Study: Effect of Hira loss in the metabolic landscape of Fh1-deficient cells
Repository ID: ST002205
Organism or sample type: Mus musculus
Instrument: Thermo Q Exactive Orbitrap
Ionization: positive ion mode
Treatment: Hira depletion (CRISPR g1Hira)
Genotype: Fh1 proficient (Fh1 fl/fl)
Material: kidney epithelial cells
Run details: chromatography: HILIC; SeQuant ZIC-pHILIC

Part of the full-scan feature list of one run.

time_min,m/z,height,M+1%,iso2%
9.41,96.064,3.7e5,-,-
9.41,537.165,3.4e5,-,-
9.41,125.107,3.3e5,-,-
9.41,162.042,3.2e5,-,-
9.41,634.269,2.8e5,-,-
9.41,91.054,2.5e5,-,-
9.41,432.279,2.4e5,-,-
9.43,321.114,1.6e6,16,-
9.43,257.149,1.4e6,-,-
9.43,105.074,5.4e5,-,-
9.43,276.195,5.3e5,-,-
9.43,161.092,3.9e5,-,-
9.43,195.122,3.7e5,-,-
9.43,231.124,3.7e5,-,-
9.43,447.159,3.6e5,-,-
9.43,233.113,3.6e5,-,-
9.43,117.066,3.3e5,-,-
9.43,156.067,3.3e5,-,-
9.43,239.148,3.2e5,-,-
9.43,401.194,3.1e5,-,-
9.43,163.053,3.0e5,-,-
9.43,196.073,2.9e5,-,-
9.43,89.071,2.9e5,-,-
9.43,151.087,2.8e5,-,-
9.43,173.092,2.5e5,-,-
9.43,294.133,2.2e5,-,-
9.43,289.139,2.1e5,-,-
9.45,157.074,1.5e6,-,-
9.45,402.143,1.3e6,-,-
9.45,86.060,9.3e5,-,-
9.45,305.251,5.7e5,-,-
9.45,156.085,4.6e5,-,-
9.45,151.096,4.4e5,-,-
9.45,349.153,4.1e5,-,-
9.45,166.086,3.9e5,-,-
9.45,130.086,3.4e5,-,-
9.45,684.201,3.4e5,-,-
9.45,554.184,3.1e5,-,-
9.45,375.198,3.0e5,-,-
9.45,177.054,2.9e5,-,-
